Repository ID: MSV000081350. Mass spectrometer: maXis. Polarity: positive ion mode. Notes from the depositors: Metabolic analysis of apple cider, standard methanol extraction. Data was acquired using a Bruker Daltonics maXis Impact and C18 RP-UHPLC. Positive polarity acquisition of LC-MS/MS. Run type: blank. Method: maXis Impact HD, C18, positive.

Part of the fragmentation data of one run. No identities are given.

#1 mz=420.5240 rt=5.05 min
98.9764 <11> 112.9908 <12>
131.0022 <89> 149.0132 <100>
167.0235 <63> 168.0308 <7>
202.1087 <6> 221.0338 <8>
257.9971 <5> 277.0624 <6>
287.9514 <6> 297.9957 <7>
331.9573 <14> 351.9586 <7>
373.9656 <7> 377.0245 <8>
393.9737 <7> 413.9750 <7>

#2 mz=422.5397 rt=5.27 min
98.9768 <10> 112.9920 <13>
131.0014 <100> 134.9969 <7>
149.0133 <81> 167.0233 <63>
169.0201 <5> 185.0307 <6>
221.0342 <13> 223.0490 <6>
247.9310 <6> 277.0599 <20>
288.9896 <5> 331.9522 <11>
333.9515 <5> 377.0170 <5>
393.9696 <10> 413.9736 <7>

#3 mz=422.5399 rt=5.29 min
98.9759 <13> 100.9892 <8>
116.9860 <7> 125.9925 <6>
131.0017 <86> 149.0127 <100>
167.0231 <58> 203.0194 <7>
221.0337 <23> 239.0441 <7>
267.0378 <7> 277.0613 <7>
287.9450 <7> 289.9436 <7>
290.9344 <7> 339.0012 <6>
393.9779 <15> 413.9724 <8>

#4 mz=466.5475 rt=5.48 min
98.9755 <94> 128.9854 <40>
131.0022 <100> 133.0632 <44>
134.9957 <31> 149.0145 <52>
167.0230 <34> 170.9967 <41>
179.0226 <31> 189.0092 <63>
191.0235 <32> 207.0188 <37>
219.0165 <44> 239.0445 <35>

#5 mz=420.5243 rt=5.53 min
82.9810 <6> 98.9759 <8>
112.9913 <10> 116.9865 <11>
119.0021 <5> 131.0018 <91>
133.0637 <5> 149.0129 <100>
167.0224 <56> 204.9762 <5>
221.0340 <16> 223.0536 <7>
263.0399 <5> 291.9406 <5>
393.9712 <14> 413.9721 <9>

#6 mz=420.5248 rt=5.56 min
98.9738 <5> 112.9917 <8>
116.9867 <7> 131.0015 <100>
149.0122 <100> 167.0231 <40>
203.0246 <5> 221.0079 <5>
221.0350 <10> 223.0489 <8>
277.0571 <8> 287.9502 <7>
317.9979 <6> 349.9672 <5>
351.9607 <9> 373.9630 <5>
393.9669 <8> 415.9864 <5>

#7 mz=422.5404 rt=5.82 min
98.9778 <8> 116.9862 <10>
131.0027 <97> 149.0127 <100>
167.0232 <75> 221.0346 <27>
223.0515 <10> 239.0460 <9>
277.0602 <21> 290.9358 <9>
297.9892 <7> 331.9566 <7>
351.9574 <11> 353.9558 <7>
377.0220 <7> 393.9749 <18>
413.9812 <8> 415.9633 <10>

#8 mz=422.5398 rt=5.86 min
58.9612 <7> 98.9759 <12>
100.9908 <7> 116.9848 <11>
119.0022 <10> 131.0022 <90>
149.0132 <100> 150.0150 <8>
167.0241 <39> 203.0228 <7>
205.0055 <7> 221.0338 <20>
277.0606 <12> 290.9288 <7>
328.0027 <6> 377.0169 <7>
393.9756 <9> 415.9747 <11>

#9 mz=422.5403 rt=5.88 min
98.9721 <10> 119.0005 <8>
131.0012 <70> 149.0122 <100>
167.0232 <37> 203.0210 <14>
221.0324 <24> 223.0470 <5>
239.0461 <7> 277.0607 <16>
290.0064 <6> 309.9504 <6>
331.9564 <12> 393.9686 <14>
413.9801 <7> 415.9698 <10>

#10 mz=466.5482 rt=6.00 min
98.9767 <34> 110.9745 <39>
116.9880 <35> 128.9852 <33>
149.0130 <94> 165.0066 <41>
167.0241 <42> 170.9983 <32>
189.0073 <100> 201.0088 <36>
207.0182 <53> 455.9782 <37>

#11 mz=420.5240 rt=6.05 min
98.9754 <14> 100.9918 <14>
112.9903 <8> 131.0020 <77>
149.0131 <100> 167.0239 <61>
181.0120 <7> 189.0107 <10>
203.0256 <13> 221.0359 <16>
223.0492 <11> 239.0437 <8>
307.9934 <8> 331.9626 <7>
377.0173 <8> 393.9666 <12>
413.9775 <9> 415.9730 <8>

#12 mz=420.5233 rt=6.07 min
58.9625 <6> 112.9914 <12>
131.0021 <46> 149.0123 <100>
167.0223 <44> 203.0246 <7>
221.0345 <9> 239.0458 <5>
277.0608 <7> 331.9562 <5>
393.9702 <7> 413.9812 <6>
415.9794 <7>

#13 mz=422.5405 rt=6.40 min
98.9720 <6> 100.9928 <8>
112.9916 <11> 116.9874 <13>
131.0019 <59> 134.9983 <9>
149.0132 <100> 167.0226 <58>
191.0253 <6> 221.0335 <18>
223.0511 <8> 239.0444 <7>
269.9372 <9> 317.9979 <7>
333.9482 <9> 393.9672 <11>
413.9773 <11> 415.9732 <8>

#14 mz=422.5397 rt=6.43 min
98.9747 <17> 100.9906 <9>
112.9904 <18> 131.0014 <87>
135.0011 <10> 149.0122 <100>
167.0231 <60> 185.0122 <9>
203.0277 <10> 221.0344 <15>
247.9291 <8> 377.0124 <10>
393.9707 <8>

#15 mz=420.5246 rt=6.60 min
98.9752 <12> 100.9920 <14>
112.9897 <21> 131.0024 <72>
149.0128 <100> 167.0232 <51>
185.0343 <8> 189.0053 <8>
203.0252 <8> 221.0362 <10>
223.0458 <14> 239.0456 <9>
247.9378 <10> 267.9454 <9>
277.0605 <11> 297.9969 <11>
318.9869 <8> 331.9515 <12>

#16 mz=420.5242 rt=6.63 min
112.9904 <12> 119.0047 <15>
131.0013 <59> 137.0158 <9>
149.0124 <100> 150.0175 <8>
167.0220 <62> 223.0507 <8>
239.0416 <8> 247.9319 <8>
274.9277 <9> 277.0576 <11>
299.0002 <8> 393.9628 <15>
415.9790 <11>

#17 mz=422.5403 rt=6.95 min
98.9744 <26> 112.9898 <14>
131.0011 <71> 148.9891 <12>
149.0132 <100> 167.0229 <70>
185.0290 <15> 221.0336 <13>
277.0615 <10> 297.9832 <10>
309.9550 <10> 331.9508 <14>
415.9689 <13>

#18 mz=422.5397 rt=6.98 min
100.9899 <9> 112.9902 <10>
116.9889 <7> 131.0017 <81>
149.0131 <100> 150.0151 <9>
167.0219 <40> 185.0288 <8>
203.0213 <10> 223.0511 <9>
265.0565 <8> 289.9459 <12>
331.9564 <11> 351.9590 <10>
373.9668 <10> 393.9676 <13>
395.9653 <10> 413.9765 <11>

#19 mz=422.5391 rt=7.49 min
100.9913 <13> 112.9934 <14>
131.0030 <100> 149.0124 <91>
167.0229 <48> 223.0514 <27>

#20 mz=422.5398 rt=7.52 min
112.9924 <24> 131.0013 <67>
149.0123 <100> 167.0234 <88>
205.0411 <12> 221.0330 <13>
223.0521 <12> 239.0417 <12>
393.9653 <18>

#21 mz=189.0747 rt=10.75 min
59.9312 <5> 91.0303 <5>
118.9677 <100> 119.9744 <23>
120.9652 <18> 122.9652 <5>
128.9625 <15> 132.0580 <7>
136.9775 <5> 148.0871 <14>
187.1012 <7>

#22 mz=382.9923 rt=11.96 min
135.0037 <100> 179.0289 <40>
184.9799 <8> 205.0684 <6>
227.0420 <6>

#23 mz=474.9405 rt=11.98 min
132.9867 <8> 135.0032 <100>
158.9654 <13> 179.0300 <7>
184.9806 <27> 226.9536 <13>
227.0497 <5> 270.9802 <12>
473.3419 <31>

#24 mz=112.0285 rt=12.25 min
56.9669 <47> 57.9368 <90>
59.9314 <59> 71.9408 <36>
72.9378 <29> 74.9392 <38>
85.9449 <26> 89.0032 <33>
90.9467 <58> 93.0217 <41>
93.9555 <28> 97.0112 <100>
98.0075 <36> 101.9485 <61>
102.9552 <57> 103.9431 <47>
106.0154 <51> 108.9563 <33>

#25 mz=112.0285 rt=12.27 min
56.9670 <43> 57.9358 <43>
59.9322 <56> 72.9382 <100>
82.9807 <22> 84.0142 <36>
90.9481 <47> 92.9511 <19>
97.0106 <41> 98.0076 <41>
98.9758 <19> 99.9500 <57>
100.9458 <23> 101.9465 <19>
102.9547 <27> 106.0152 <37>
107.0134 <19>

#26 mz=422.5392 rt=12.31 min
98.9745 <14> 112.9915 <13>
119.0025 <6> 131.0015 <100>
134.9968 <8> 149.0127 <90>
167.0239 <41> 223.0501 <5>
225.9999 <6> 247.9364 <7>
289.9420 <6> 290.9270 <6>
291.9387 <5> 292.9974 <6>
331.9487 <10> 393.9756 <9>
413.9756 <10> 415.9645 <6>

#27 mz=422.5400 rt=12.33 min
58.9619 <5> 100.9819 <5>
112.9912 <17> 116.9866 <8>
131.0016 <87> 149.0127 <100>
167.0218 <32> 223.0490 <5>
272.9295 <5> 288.9954 <6>
291.9438 <5> 308.9953 <5>
331.9559 <9> 351.9583 <6>
353.9538 <7> 393.9694 <10>
413.9819 <6> 415.9777 <6>
